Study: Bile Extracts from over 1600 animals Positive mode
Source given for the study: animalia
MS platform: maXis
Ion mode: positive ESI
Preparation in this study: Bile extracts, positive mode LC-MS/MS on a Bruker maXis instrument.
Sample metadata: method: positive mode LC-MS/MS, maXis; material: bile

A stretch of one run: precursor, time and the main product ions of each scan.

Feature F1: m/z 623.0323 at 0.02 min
strong (above 25% of base peak): 540.0055,623.0319,477.9883,558.0163,475.9926. weak (below 25%): 393.9694,455.9883,415.9707,413.9798,541.0115.

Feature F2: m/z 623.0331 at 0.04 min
strong (above 25% of base peak): 540.0060,623.0319,477.9884,558.0161,393.9685,475.9943. weak (below 25%): 455.9876,415.9722,413.9774,331.9540.

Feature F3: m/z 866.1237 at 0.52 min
strong (above 25% of base peak): 245.0988,644.0031. weak (below 25%): 246.1026,645.0048,286.1255.

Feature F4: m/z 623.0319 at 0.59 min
strong (above 25% of base peak): 540.0048,623.0330,477.9866,558.0171,393.9708,475.9920. weak (below 25%): 455.9871,413.9763,541.0106,415.9724.

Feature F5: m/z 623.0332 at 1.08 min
strong (above 25% of base peak): 540.0068,623.0300,477.9890,558.0178. weak (below 25%): 475.9929,393.9684,455.9888,413.9776,331.9538,415.9716.

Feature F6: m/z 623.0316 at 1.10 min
strong (above 25% of base peak): 540.0070,623.0319,477.9895,558.0173. weak (below 25%): 455.9855,475.9934,393.9704,415.9711,331.9535,413.9772.

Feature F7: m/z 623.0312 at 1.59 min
strong (above 25% of base peak): 540.0065,623.0305,477.9884,558.0168. weak (below 25%): 393.9701,475.9940,455.9872,413.9747,415.9722,331.9534.

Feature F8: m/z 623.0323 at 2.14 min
strong (above 25% of base peak): 540.0059,623.0317,477.9903,558.0170. weak (below 25%): 475.9946,455.9876,393.9697,413.9770,415.9691,331.9522.

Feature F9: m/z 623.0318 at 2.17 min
strong (above 25% of base peak): 540.0066,623.0326,477.9884,558.0183. weak (below 25%): 393.9724,475.9941,455.9868,415.9732,413.9764,331.9540.

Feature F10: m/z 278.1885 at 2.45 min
strong (above 25% of base peak): 124.0893,204.0433. weak (below 25%): 108.0447,213.1104,156.0081,233.1391,218.1052,191.0834,186.0382,217.1010.

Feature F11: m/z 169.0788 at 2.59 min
strong (above 25% of base peak): 169.0762. weak (below 25%): 115.0524,140.0561,130.0713.

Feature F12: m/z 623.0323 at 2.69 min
strong (above 25% of base peak): 540.0070,623.0326,477.9894,558.0187,475.9936. weak (below 25%): 455.9872,393.9704,413.9786,415.9720,541.0081.

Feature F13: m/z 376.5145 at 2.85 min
strong (above 25% of base peak): 243.0874. weak (below 25%): 357.1195,285.1051,244.0905,167.0213,149.0140,358.1271,218.0974,131.0000,315.1265.

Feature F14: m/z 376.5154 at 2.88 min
strong (above 25% of base peak): 243.0882. weak (below 25%): 244.0907,285.0958,357.1048,167.0288,244.0484,358.1295,245.0825,287.0976,289.9390.

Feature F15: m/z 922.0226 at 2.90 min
strong (above 25% of base peak): 922.0101. weak (below 25%): 622.0389,584.0092,677.9601,573.0479,184.0599,615.9308,634.0687,285.0345,303.0323.

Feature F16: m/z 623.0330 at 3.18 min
strong (above 25% of base peak): 540.0063,623.0314,477.9890,558.0178. weak (below 25%): 455.9890,393.9697,475.9960,413.9743,415.9706,541.0084.

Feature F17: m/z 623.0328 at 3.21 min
strong (above 25% of base peak): 540.0058,623.0319,477.9887,558.0175. weak (below 25%): 393.9694,455.9874,475.9933,415.9745,413.9769,331.9500.

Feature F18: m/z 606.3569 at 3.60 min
strong (above 25% of base peak): 606.3533. weak (below 25%): 481.3367,130.0898,561.3447,241.0883,105.0697,152.0311,160.1242,203.2320,243.0077.

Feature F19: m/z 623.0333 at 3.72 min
strong (above 25% of base peak): 540.0059,623.0312,477.9893,558.0160,393.9689,475.9919. weak (below 25%): 455.9872,413.9766,415.9732,331.9548.

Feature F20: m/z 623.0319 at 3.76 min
strong (above 25% of base peak): 540.0048,623.0325,477.9891,558.0178. weak (below 25%): 393.9710,475.9921,455.9858,413.9749,415.9709,331.9510.

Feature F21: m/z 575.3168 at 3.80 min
strong (above 25% of base peak): 575.3145. weak (below 25%): 450.2954,451.3022,449.3201,234.1452,452.3059,233.1448.

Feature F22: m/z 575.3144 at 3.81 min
strong (above 25% of base peak): 575.3148. weak (below 25%): 450.2976,451.3023,233.1432,126.0265,217.1633,208.0637,452.2855,234.1499,450.2058.

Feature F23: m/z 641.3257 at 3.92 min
strong (above 25% of base peak): 641.3234. weak (below 25%): 516.3137,554.2467,517.3307,517.3069,568.2285,570.2471,300.1812,217.1561,228.1058.

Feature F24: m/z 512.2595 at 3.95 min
strong (above 25% of base peak): 208.0648,462.2671,126.0222. weak (below 25%): 337.2505,335.2350,199.1504,159.1224,213.1491,460.2407,211.1519.

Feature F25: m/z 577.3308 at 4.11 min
strong (above 25% of base peak): 577.3229,462.2689,452.3135,556.2614. weak (below 25%): 538.2491,337.2537,227.1450,126.0227,554.2423,463.2642.

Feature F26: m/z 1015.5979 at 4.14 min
strong (above 25% of base peak): 462.2670,480.2765,463.2697. weak (below 25%): 498.2840,337.2517,481.2804,464.2659,499.2903,516.3005,465.2704.

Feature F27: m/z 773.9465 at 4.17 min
strong (above 25% of base peak): 462.2657,480.2761,463.2685,498.2866. weak (below 25%): 481.2796,337.2511,516.2958,464.2662,499.2903,482.2784.

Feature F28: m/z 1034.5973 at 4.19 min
strong (above 25% of base peak): 462.2658,516.2974,463.2695,498.2866,480.2760. weak (below 25%): 337.2510,517.3008,464.2677,499.2902,481.2804.

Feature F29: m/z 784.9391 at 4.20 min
strong (above 25% of base peak): 538.2810,462.2645,516.3000,463.2694,480.2781,539.2844. weak (below 25%): 520.2714,498.2902,337.2515,208.0650.

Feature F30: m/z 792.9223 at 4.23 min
strong (above 25% of base peak): 462.2656,480.2773,463.2700. weak (below 25%): 516.2962,337.2520,500.2100,481.2777,464.2665,498.2859,517.3036.

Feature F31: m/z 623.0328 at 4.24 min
strong (above 25% of base peak): 540.0062,623.0320,477.9893,558.0172. weak (below 25%): 475.9939,393.9719,455.9873,413.9761,415.9733,541.0058.

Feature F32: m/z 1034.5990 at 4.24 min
strong (above 25% of base peak): 462.2658,480.2766,516.2975,463.2694. weak (below 25%): 498.2873,481.2796,517.3010,464.2670,499.2915,337.2513.

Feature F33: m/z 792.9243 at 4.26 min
strong (above 25% of base peak): 462.2673,480.2767,463.2656. weak (below 25%): 516.2980,481.2776,538.2816,464.2700,498.2846,337.2515,520.2701.

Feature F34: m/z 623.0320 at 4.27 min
strong (above 25% of base peak): 540.0067,623.0321,477.9900,558.0175. weak (below 25%): 393.9693,475.9928,455.9873,413.9762,331.9547,415.9711.

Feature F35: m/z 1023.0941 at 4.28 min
strong (above 25% of base peak): 464.2812,482.2911,465.2840,462.2669. weak (below 25%): 522.2878,480.2791,498.2846,520.2728,500.3032,483.2967.

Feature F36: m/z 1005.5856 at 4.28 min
strong (above 25% of base peak): 464.2811,465.2840,466.2826,482.2926,483.2943. weak (below 25%): 484.2930,467.2845,480.2774,462.2659,516.2983.

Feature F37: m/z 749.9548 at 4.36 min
strong (above 25% of base peak): 464.2810,465.2839. weak (below 25%): 482.2917,466.2833.

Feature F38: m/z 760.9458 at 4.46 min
strong (above 25% of base peak): 464.2823,522.2856,465.2852,486.2647. weak (below 25%): 504.2733,523.2896,482.2893,466.2864,487.2686,483.2990.

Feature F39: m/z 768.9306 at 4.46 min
strong (above 25% of base peak): 464.2811,465.2823. weak (below 25%): 466.2790,482.2943,339.2632,502.2278,522.2839.

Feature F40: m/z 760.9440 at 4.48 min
strong (above 25% of base peak): 464.2801,522.2856,465.2827,504.2726. weak (below 25%): 486.2612,523.2892,482.2916,505.2743,487.2651,466.2794.

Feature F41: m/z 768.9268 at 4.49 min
strong (above 25% of base peak): 464.2802,465.2842. weak (below 25%): 482.2900,466.2823,502.2350,522.2780,339.2711.

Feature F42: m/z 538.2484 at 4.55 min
strong (above 25% of base peak): 538.2503. weak (below 25%): 520.2480,521.2488,502.2254,135.1238,502.1689,458.3386,522.2532,147.0852,439.3198.

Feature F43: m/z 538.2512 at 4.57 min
strong (above 25% of base peak): 538.2524. weak (below 25%): 520.2441,502.2268,521.2527,520.3002,521.1600,107.0887,149.1302,520.1161,175.1563.

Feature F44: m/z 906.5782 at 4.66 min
strong (above 25% of base peak): 464.2825,465.2852,372.2844. weak (below 25%): 482.2838,354.2773,466.2859,201.1638,390.2999,355.2794,127.0273.

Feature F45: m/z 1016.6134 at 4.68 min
strong (above 25% of base peak): 464.2809,465.2838. weak (below 25%): 522.2863,482.2898,466.2823,462.2644,965.5101,504.2745,483.3004,500.2983.

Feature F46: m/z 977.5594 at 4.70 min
strong (above 25% of base peak): 478.2609,464.2799,479.2649. weak (below 25%): 465.2852,353.2458,480.2639,466.2803,482.2936,460.2522,335.2362.

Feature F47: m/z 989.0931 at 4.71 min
strong (above 25% of base peak): 464.2820,478.2605,482.2933,465.2824. weak (below 25%): 479.2630,500.3036,483.2935,466.2832,480.2594,501.3050.

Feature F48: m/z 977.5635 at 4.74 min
strong (above 25% of base peak): 478.2614,464.2807,479.2649. weak (below 25%): 465.2822,353.2458,482.2960,480.2596,460.2502,466.2855,335.2371.

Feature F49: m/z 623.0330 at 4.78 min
strong (above 25% of base peak): 540.0062,623.0316,477.9898,558.0188,393.9687. weak (below 25%): 475.9953,455.9871,413.9779,415.9699,331.9528.

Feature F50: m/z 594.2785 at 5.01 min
strong (above 25% of base peak): 594.2759. weak (below 25%): 576.2664,558.2511,577.2709,578.2772,559.2595,560.2591,578.2360,572.2564,159.1294.

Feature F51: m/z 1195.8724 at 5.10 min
strong (above 25% of base peak): 414.2963,415.3000. weak (below 25%): 413.2634,803.5450,432.3141,431.2796,432.2732,804.5759,416.3019.

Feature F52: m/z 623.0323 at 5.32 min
strong (above 25% of base peak): 540.0056,623.0331,477.9888,558.0159. weak (below 25%): 475.9959,393.9721,455.9859,413.9754,415.9694,541.0092.

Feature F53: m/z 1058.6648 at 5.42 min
strong (above 25% of base peak): 506.3293,507.3322. weak (below 25%): 441.3318,524.3346,504.3089,442.3350,459.3477,508.3277,383.3340.

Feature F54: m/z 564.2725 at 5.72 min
strong (above 25% of base peak): 564.2717. weak (below 25%): 148.0035,484.2299,562.2191,485.2549,562.2652,149.9987,359.2112,503.2601,528.3209.

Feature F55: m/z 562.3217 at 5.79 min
strong (above 25% of base peak): 148.0038,484.2411. weak (below 25%): 485.2395,149.9970,502.2616,140.0730,149.0033,166.0118.

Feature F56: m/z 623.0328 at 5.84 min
strong (above 25% of base peak): 540.0060,623.0333,477.9886,558.0159. weak (below 25%): 475.9912,393.9709,455.9872,415.9719,413.9739,541.0118.

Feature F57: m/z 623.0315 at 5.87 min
strong (above 25% of base peak): 540.0062,623.0341,558.0157,477.9911. weak (below 25%): 475.9920,393.9693,455.9853,415.9724,413.9762,541.0110.

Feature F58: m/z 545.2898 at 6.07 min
strong (above 25% of base peak): 142.9412. weak (below 25%): 160.9490,184.0686,201.1662,332.1332,416.2847,353.1795,109.1017,503.2799,389.2211.

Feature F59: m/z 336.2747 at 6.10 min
strong (above 25% of base peak): 336.2792. weak (below 25%): 126.0642,139.0718,267.2946,266.2787,155.0690,298.1098,312.2290.

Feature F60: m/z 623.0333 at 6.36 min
strong (above 25% of base peak): 540.0063,623.0323,477.9885,558.0165,475.9933. weak (below 25%): 455.9854,393.9708,415.9714,413.9756,541.0118.
